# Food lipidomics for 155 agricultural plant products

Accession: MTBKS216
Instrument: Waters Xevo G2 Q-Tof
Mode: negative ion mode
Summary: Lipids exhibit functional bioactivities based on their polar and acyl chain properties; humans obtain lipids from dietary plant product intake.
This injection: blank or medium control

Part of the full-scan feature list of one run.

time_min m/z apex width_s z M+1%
0.45 106.044 1.5e2 2 - -
0.46 119.021 1.1e2 2 - -
0.47 102.946 1.8e2 3 - -
0.48 132.869 3.5e2 4 - -
0.48 195.910 1.5e2 4 - -
0.48 241.893 1.1e2 2 - -
0.49 107.024 2.0e2 3 - -
0.50 182.922 3.0e2 2 - -
0.50 298.998 2.1e2 2 - -
0.50 199.808 9.3e1 1 - -
0.50 178.977 2.8e2 3 - -
0.50 144.884 2.0e2 2 - -
0.51 322.711 3.3e2 3 - -
0.51 243.896 2.5e2 3 - -
0.51 322.717 3.5e2 2 - -
0.51 134.866 3.4e2 6 - -
0.51 209.161 8.4e1 2 - -
0.52 318.720 1.2e2 2 - -
0.52 219.844 3.4e2 3 - -
0.52 195.906 2.7e2 1 - -
0.52 197.810 2.6e2 2 - -
0.52 164.838 2.4e2 1 - -
0.53 180.922 3.4e2 3 - -
0.53 136.866 1.7e2 1 - -
0.53 143.868 3.4e2 1 - -
0.53 191.019 2.1e2 1 - -
0.54 222.830 1.4e2 2 - -
0.54 121.043 1.3e2 2 - -
0.55 142.884 1.5e2 2 - -
0.55 146.966 1.2e2 2 - -
0.55 180.927 3.3e2 2 - -
0.55 182.958 1.1e2 1 - -
0.56 123.055 1.0e2 2 - -
0.56 223.838 7.1e1 2 - -
0.57 255.823 1.8e2 2 - -
0.57 340.841 1.1e2 2 - -
0.58 221.843 3.1e2 3 - -
0.58 102.949 1.1e2 2 - -
0.58 144.880 2.9e2 2 - -
0.58 178.977 2.4e2 4 - -
0.58 197.813 3.6e2 2 - -
0.58 324.715 1.6e2 3 - -
0.60 199.807 1.6e2 2 - -
0.60 182.921 1.5e2 2 - -
0.61 124.893 1.1e2 2 - -
0.61 206.969 2.4e2 1 - -
0.61 256.952 1.2e2 2 - -
0.62 137.010 2.7e2 1 - -
0.62 197.806 1.9e2 2 - -
0.63 214.883 3.5e2 1 - -
0.63 195.905 2.7e2 5 - -
0.63 219.848 3.5e2 6 - -
0.63 116.025 1.4e2 2 - -
0.64 190.929 9.1e1 2 - -
0.64 182.832 8.6e1 2 - -
0.64 134.864 3.4e2 2 - -
0.65 189.854 3.2e2 2 - -
0.65 170.884 3.5e2 1 - -
0.65 164.839 2.9e2 1 - -
0.65 182.921 1.9e2 2 - -
0.66 180.920 2.0e2 1 - -
0.67 245.896 2.4e2 2 - -
0.67 241.901 1.4e2 3 - -
0.67 107.027 1.6e2 2 - -
0.67 263.888 1.0e2 2 - -
0.68 320.717 2.6e2 4 - -
0.68 236.107 1.8e2 2 - -
0.68 184.959 8.0e1 3 - -
0.68 221.844 2.6e2 3 - -
0.69 195.813 1.7e2 5 - -
0.69 197.808 2.6e2 2 - -
0.69 144.050 1.2e2 2 - -
0.70 219.844 3.8e2 2 - -
0.70 189.856 3.4e2 1 - -
0.70 243.902 2.0e2 2 - -
0.70 106.039 1.6e2 2 - -
0.70 274.741 1.2e2 2 - -
0.70 216.876 2.3e2 5 - -
0.70 148.051 1.6e2 2 - -
0.70 255.825 1.4e2 1 - -
0.70 124.894 1.0e2 1 - -
0.70 136.862 2.2e2 3 - -
0.71 134.034 1.5e2 3 - -
0.71 138.020 9.2e1 2 - -
0.71 221.841 2.3e2 3 - -
0.71 149.919 1.5e2 2 - -
0.71 305.936 1.1e2 2 - -
0.72 178.980 2.2e2 1 - -
0.73 122.894 2.9e2 3 - -
0.73 184.953 1.9e2 2 - -
0.73 303.938 1.6e2 5 - -
0.74 134.866 2.6e2 5 - -
0.74 170.884 2.1e2 2 - -
0.74 241.897 1.2e2 3 - -
0.74 122.036 1.1e2 2 - -
0.74 142.880 2.5e2 1 - -
0.74 119.026 1.1e2 2 - -
0.74 191.020 9.0e1 4 - -
0.75 214.882 3.3e2 2 - -
0.75 134.036 1.3e2 2 - -
